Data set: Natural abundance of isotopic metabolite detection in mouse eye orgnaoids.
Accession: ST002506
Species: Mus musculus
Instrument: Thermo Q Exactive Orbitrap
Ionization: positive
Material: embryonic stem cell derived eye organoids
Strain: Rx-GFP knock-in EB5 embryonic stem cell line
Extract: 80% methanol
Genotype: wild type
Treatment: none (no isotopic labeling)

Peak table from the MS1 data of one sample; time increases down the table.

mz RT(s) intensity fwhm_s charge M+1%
132.1105 395 3.3e4 19 - -
231.1700 395 3.1e4 10 - -
207.1584 397 1.2e5 48 - -
132.1207 397 5.0e4 58 - -
130.1241 397 4.3e4 77 - -
253.0927 397 4.1e4 22 - -
131.0718 397 3.1e4 22 - -
118.0774 402 2.1e5 8 - -
85.0759 402 4.8e4 94 - -
120.0911 402 3.2e4 19 - -
118.0602 403 6.4e4 96 - -
206.1308 403 4.4e4 22 - -
109.0759 403 4.4e4 20 - -
106.0862 403 4.4e4 8 - -
112.0861 403 4.1e4 46 - -
143.0034 403 3.4e4 17 - -
150.1123 405 6.1e5 20 - -
102.1276 405 3.7e5 12 - -
123.0506 405 5.9e4 66 - -
123.0403 405 4.5e4 51 - -
248.2052 405 4.4e4 81 - -
153.9835 405 3.9e4 56 - -
83.0628 407 7.1e4 37 - -
205.9861 408 6.5e4 65 - -
184.1529 408 5.0e4 27 - -
197.0068 408 4.8e4 58 - -
198.0942 408 4.0e4 25 - -
226.2161 408 3.7e4 29 - -
607.0567 410 8.1e4 42 - -
183.1490 410 5.8e4 10 - -
199.1898 410 4.7e4 30 - -
133.1147 410 3.3e4 13 - -
215.2226 412 3.7e4 12 - -
206.1482 412 3.5e4 13 - -
92.0614 413 2.0e5 12 - -
116.0744 413 7.4e4 43 - -
114.0702 413 5.7e4 18 - -
159.1228 413 4.9e4 12 - -
442.0586 415 1.7e5 45 - -
503.0498 415 1.0e5 43 - -
170.1372 415 4.6e4 25 - -
105.1013 415 4.2e4 57 - -
156.1395 415 3.6e4 15 - -
186.1069 415 3.3e4 8 - -
389.0557 417 1.1e5 49 - -
447.0504 417 4.3e4 17 - -
129.1205 417 4.1e4 17 - -
719.0551 418 7.0e5 45 - -
336.0524 418 4.7e5 43 - -
446.0529 418 4.7e5 45 - -
707.0729 418 3.9e5 45 - -
79.2285 418 1.2e5 32 - -
718.0550 418 1.2e5 43 - -
450.0469 418 1.1e5 43 - -
555.0537 418 1.0e5 43 - -
605.0611 418 7.5e4 30 - -
344.0404 418 7.5e4 51 - -
79.2273 418 6.1e4 51 - -
123.0598 418 5.3e4 13 - -
397.0435 418 4.4e4 23 - -
289.0403 418 3.9e4 10 - -
114.0930 418 3.8e4 17 - -
552.0594 420 2.1e5 45 - -
660.0603 420 7.5e4 57 - -
179.0634 420 4.3e4 22 - -
342.0434 422 2.8e5 50 - -
393.0498 422 2.5e5 45 - -
553.0577 422 1.8e5 43 - -
550.0618 422 1.0e5 43 - -
723.0489 422 5.9e4 51 - -
445.0535 422 3.7e4 13 - -
185.1646 423 5.8e5 15 1 12
714.0616 423 3.7e5 45 - -
448.0499 423 3.3e5 45 - -
391.0526 423 2.8e5 45 - -
118.0774 423 2.7e5 25 - -
721.0521 423 2.3e5 47 - -
554.0557 423 1.8e5 42 - -
395.0467 423 1.5e5 43 - -
145.1428 423 7.2e4 50 - -
199.1802 423 6.1e4 10 - -
656.0665 423 5.0e4 33 - -
606.0591 423 4.5e4 17 - -
120.1114 423 4.5e4 20 - -
94.5453 423 3.8e4 10 - -
142.1240 425 7.4e4 32 - -
131.1273 425 6.6e4 55 - -
147.1479 425 5.7e4 85 - -
260.2052 425 4.3e4 80 - -
872.0704 425 4.1e4 12 - -
497.0588 427 2.2e5 42 - -
339.0471 427 6.0e4 27 - -
874.0688 427 6.0e4 32 - -
154.1328 427 4.7e4 89 - -
603.0620 427 4.5e4 17 - -
505.0470 427 3.3e4 18 - -
444.0558 428 4.3e5 45 - -
551.0608 428 1.4e5 35 - -
79.0066 428 9.1e4 23 - -
188.1380 428 8.5e4 25 - -
79.4503 428 8.2e4 22 - -
609.0539 428 5.2e4 28 - -
139.1228 428 5.1e4 94 - -
141.9989 428 4.9e4 22 - -
499.0558 430 2.7e5 45 - -
190.0894 430 1.5e5 20 - -
234.1485 430 1.4e5 25 - -
176.0738 430 1.1e5 21 - -
556.0520 430 7.5e4 37 - -
204.1050 432 2.7e5 20 - -
146.0720 432 1.8e5 26 - -
658.0637 432 1.1e5 33 - -
165.1047 432 5.5e4 61 - -
218.1207 433 2.7e5 25 - -
158.0808 433 1.9e5 20 - -
206.1205 433 1.7e5 15 - -
155.0723 433 1.5e5 21 - -
116.0662 433 8.4e4 55 - -
178.0892 433 7.6e4 12 - -
196.1329 433 5.4e4 23 - -
201.1326 435 7.3e5 41 1 9
130.0498 435 5.2e5 15 - -
120.0656 435 4.1e5 33 - -
132.0655 435 3.2e5 76 - -
147.0762 435 3.2e5 21 - -
188.1278 435 2.6e5 31 - -
501.0530 435 2.2e5 45 - -
174.1122 435 1.9e5 23 - -
220.1364 435 1.5e5 13 - -
173.0919 435 1.4e5 21 - -
124.0391 435 1.3e5 36 - -
198.1225 435 1.3e5 31 - -
159.0763 435 1.2e5 18 - -
175.1068 435 1.0e5 31 - -
229.1639 435 8.5e4 21 - -
182.0922 435 7.2e4 43 - -
140.1432 435 7.1e4 41 - -
165.1134 437 7.2e5 11 - -
237.0865 437 6.2e5 6 - -
269.0877 437 6.0e5 8 - -
302.1956 437 5.5e5 6 - -
132.0808 437 4.9e5 6 - -
271.0742 437 4.6e5 6 - -
120.0851 437 4.2e5 19 - -
262.1104 437 3.6e5 15 - -
144.0653 437 3.5e5 20 - -
315.1117 437 2.6e5 5 - -
203.1389 437 2.4e5 10 - -
132.1305 437 2.0e5 66 - -
156.1015 437 1.9e5 15 - -
120.0750 437 1.8e5 21 - -
174.0327 437 1.7e5 8 - -
153.0536 437 1.5e5 6 - -
143.0811 437 1.5e5 32 - -
244.0997 437 1.4e5 6 - -
154.0860 437 1.4e5 41 - -
265.0345 437 1.3e5 23 - -
186.1224 437 1.2e5 11 - -
116.0748 437 1.1e5 23 - -
105.0738 437 1.1e5 24 - -
138.0547 437 9.4e4 20 - -
120.0901 437 9.1e4 26 - -
116.0889 437 9.1e4 55 - -
204.1428 437 9.0e4 39 - -
141.0656 437 8.9e4 26 - -
186.1063 437 8.6e4 8 - -
180.1016 437 8.6e4 28 - -
153.0657 437 8.4e4 18 - -
173.1363 437 8.4e4 16 - -
214.1447 437 7.9e4 26 - -
170.0914 437 7.9e4 16 - -
124.0522 437 7.9e4 18 - -
105.0697 437 7.8e4 11 - -
171.0760 437 7.8e4 11 - -
148.1256 437 7.6e4 15 - -
158.1464 437 7.6e4 38 - -
83.0628 437 7.1e4 7 - -
157.1331 437 5.7e4 30 - -
103.0541 438 6.9e5 8 - -
307.0431 438 3.9e5 13 - -
202.1069 438 3.5e5 21 - -
205.1069 438 2.8e5 23 - -
166.1426 438 2.3e5 18 - -
92.0615 438 2.3e5 23 - -
228.0975 438 2.3e5 6 - -
166.1094 438 2.3e5 21 - -
207.1031 438 2.1e5 23 - -
184.0967 438 1.7e5 10 - -
233.1494 438 1.6e5 6 - -
291.0693 438 1.6e5 11 - -
170.0597 438 1.5e5 15 - -
280.1209 438 1.3e5 13 - -
91.0535 438 1.2e5 11 - -
216.1515 438 1.2e5 29 - -
147.0842 438 1.1e5 51 - -
192.1013 438 9.4e4 21 - -
131.0992 438 8.2e4 23 - -
168.1125 438 7.4e4 43 - -
296.1252 440 2.8e5 8 - -
207.1583 440 1.7e5 11 - -
166.0295 440 1.6e5 18 - -
290.1050 440 1.1e5 19 - -
60.0810 440 1.1e5 62 - -
121.0871 440 1.0e5 71 - -
151.0864 440 6.8e4 36 - -
385.1956 441 3.0e5 13 - -
114.0550 441 1.6e5 110 - -
116.1084 441 1.5e5 119 - -
119.0805 441 8.4e4 41 - -
160.0753 441 8.2e4 15 - -
113.0805 441 6.3e4 53 - -
306.0592 445 3.5e5 16 - -
92.0614 445 2.8e5 13 - -
407.1650 445 2.7e5 13 - -
166.0724 445 2.6e5 24 - -
205.0890 445 2.1e5 24 - -
150.0856 445 1.3e5 19 - -
118.0603 445 1.0e5 73 - -
120.0726 445 9.9e4 15 - -
199.1896 445 9.8e4 11 - -
461.2100 446 5.6e5 8 - -
132.0752 446 5.4e5 94 - -
278.1704 446 3.6e5 10 - -
166.0682 446 1.9e5 16 - -
187.1260 446 1.5e5 120 - -
227.0788 446 1.4e5 23 - -
166.1050 446 1.4e5 19 - -
115.0502 446 1.1e5 45 - -
298.0961 446 1.0e5 97 - -
120.0929 446 7.2e4 23 - -
117.0676 446 6.9e4 8 - -
229.1541 448 6.7e5 26 1 16
172.1151 448 5.1e5 205 - -
166.0975 448 3.9e5 18 - -
130.0650 448 3.5e5 23 - -
142.0861 448 3.1e5 225 - -
206.0942 448 2.9e5 19 - -
249.0606 448 2.7e5 24 - -
424.2069 448 2.7e5 13 - -
142.0965 448 2.5e5 227 - -
373.1806 448 1.8e5 10 - -
118.0963 448 1.8e5 13 - -
192.0650 448 1.6e5 23 - -
264.0813 448 1.6e5 13 - -
557.2218 448 1.6e5 18 1 48
287.0872 448 1.5e5 23 - -
523.2387 448 1.5e5 19 - -
114.1016 448 1.4e5 136 - -
232.1540 448 1.3e5 13 - -
485.1843 448 1.2e5 6 - -
175.1435 448 1.2e5 19 - -
277.2120 448 1.2e5 6 - -
171.1586 448 1.2e5 32 - -
147.0938 448 1.1e5 21 - -
130.0690 448 9.4e4 31 - -
181.0968 448 9.3e4 36 - -
141.1205 448 9.1e4 8 - -
215.1482 448 9.0e4 61 - -
142.1238 448 8.9e4 11 - -
181.1336 448 8.9e4 13 - -
162.1128 448 8.6e4 23 - -
93.0698 448 8.2e4 16 - -
137.0585 448 7.7e4 39 - -
446.1757 448 7.6e4 10 - -
103.0541 449 7.0e5 16 - -
129.1384 449 5.9e5 15 - -
289.1026 449 5.8e5 24 - -
243.0526 449 5.7e5 24 1 12
484.2280 449 5.3e5 19 1 40
185.1742 449 4.9e5 244 - -
118.0772 449 4.5e5 62 - -
248.0762 449 4.4e5 24 - -
145.1332 449 4.1e5 62 - -
167.1176 449 4.0e5 225 - -
107.0490 449 3.3e5 24 - -
207.1621 449 3.0e5 16 - -
518.2124 449 2.7e5 18 - -
262.2208 449 2.5e5 218 - -
150.0944 449 2.2e5 26 - -
171.1310 449 2.1e5 239 - -
413.1545 449 1.9e5 18 1 33
226.0236 449 1.8e5 19 - -
241.1540 449 1.7e5 26 - -
121.0646 449 1.7e5 31 - -
161.1277 449 1.6e5 70 - -
156.1215 449 1.6e5 28 - -
264.2001 449 1.6e5 58 - -
133.0873 449 1.6e5 24 - -
159.1216 449 1.5e5 27 - -
182.1282 449 1.5e5 55 - -
195.1125 449 1.4e5 74 - -
116.0664 449 1.4e5 34 - -
219.1431 449 1.4e5 29 - -
148.0754 449 1.3e5 23 - -
235.1530 449 1.2e5 23 - -
181.1081 449 1.2e5 192 - -
291.1003 449 1.1e5 18 - -
173.1102 449 1.1e5 21 - -
308.0972 449 1.1e5 16 - -
145.0963 449 1.1e5 24 - -
170.1547 449 1.1e5 29 - -
182.0809 449 1.0e5 31 - -
187.1445 449 9.7e4 10 - -
185.1102 449 8.9e4 24 - -
248.2051 449 8.9e4 21 - -
203.1303 449 8.7e4 32 - -
111.0552 449 7.5e4 15 - -
394.1603 449 7.4e4 15 - -
198.1327 449 7.0e4 72 - -
166.0744 451 3.9e5 24 - -
132.1166 451 3.3e5 32 - -
121.0779 451 2.9e5 19 - -
166.0996 451 2.7e5 23 - -
166.0700 451 2.6e5 16 - -
380.1727 451 2.1e5 15 - -
360.1760 451 2.0e5 23 - -
166.1021 451 2.0e5 13 - -
210.0951 451 1.6e5 21 - -
165.1028 451 1.6e5 50 - -
143.1179 451 1.3e5 21 - -
217.1639 451 1.3e5 179 - -
237.1721 451 1.3e5 23 - -
200.1931 451 1.2e5 24 - -
540.1942 451 1.2e5 10 - -
186.1132 451 1.1e5 49 - -
216.1798 451 1.1e5 24 - -
331.1642 451 1.1e5 6 - -
228.1795 451 9.5e4 62 - -
111.0916 451 7.4e4 101 - -
132.1187 454 6.6e5 34 - -
166.1119 454 2.7e5 15 - -
207.1583 454 2.6e5 23 - -
204.0417 454 1.9e5 16 - -
124.0871 454 1.6e5 10 - -
132.0853 456 7.2e5 10 - -
210.0497 456 6.2e5 19 - -
379.1704 456 4.8e5 24 - -
241.0490 456 1.5e5 34 - -
263.1966 456 1.4e5 44 - -
148.0967 456 1.2e5 44 - -
102.1016 456 1.0e5 31 - -
506.2095 456 1.0e5 13 - -
466.2214 456 8.5e4 6 - -
132.0908 458 5.2e5 26 - -
132.1146 458 4.3e5 42 - -
92.0614 458 2.8e5 6 - -
487.1768 458 1.6e5 19 - -
335.1266 458 1.3e5 18 - -
146.0961 458 1.2e5 26 - -
257.0739 458 9.4e4 24 - -
75.0310 458 9.3e4 18 - -
207.0612 458 8.1e4 15 - -
86.1050 458 7.9e4 27 - -
132.1113 459 6.1e5 24 - -
302.1452 459 4.0e5 13 - -
189.1229 459 3.0e5 29 - -
233.0417 459 2.4e5 15 - -
87.0933 459 1.7e5 15 - -
200.0227 459 1.5e5 101 - -
200.1291 459 1.1e5 61 - -
276.1260 459 1.1e5 6 - -
582.2708 459 6.5e4 10 - -
219.1334 461 1.4e5 21 - -
141.1386 461 1.4e5 21 - -
143.1363 461 1.3e5 210 - -
150.0854 461 1.3e5 26 - -
102.0927 461 1.2e5 189 - -
77.0719 461 1.1e5 29 - -
326.1916 462 6.1e5 19 1 23
112.1119 462 5.5e5 45 - -
184.0451 462 5.2e5 156 - -
277.1003 462 4.4e5 23 - -
274.1129 462 4.1e5 27 - -
236.0738 462 2.9e5 23 - -
342.1689 462 2.5e5 19 - -
222.0546 462 2.1e5 44 - -
140.0014 462 2.0e5 89 - -
273.0477 462 1.8e5 13 - -
204.2200 462 1.7e5 26 - -
472.2255 462 1.6e5 13 - -
252.0476 462 1.6e5 18 - -
207.0782 462 1.5e5 29 - -
285.1648 462 1.4e5 13 - -
184.0565 462 1.2e5 89 - -
180.1015 462 1.2e5 13 - -
273.1288 462 1.1e5 24 - -
120.1111 462 1.0e5 29 - -
700.4140 462 8.8e4 16 - -
137.0648 464 2.8e5 160 - -
80.9478 464 2.4e5 37 - -
100.1120 464 2.2e5 23 - -
136.0755 464 1.9e5 39 - -
271.0961 464 1.9e5 15 - -
367.1679 464 1.8e5 16 - -
133.0867 464 1.6e5 34 - -
460.2229 464 1.5e5 10 - -
135.0026 464 1.4e5 31 - -
130.1223 464 1.4e5 23 - -
139.0501 464 1.4e5 10 - -
112.8956 464 1.3e5 23 - -
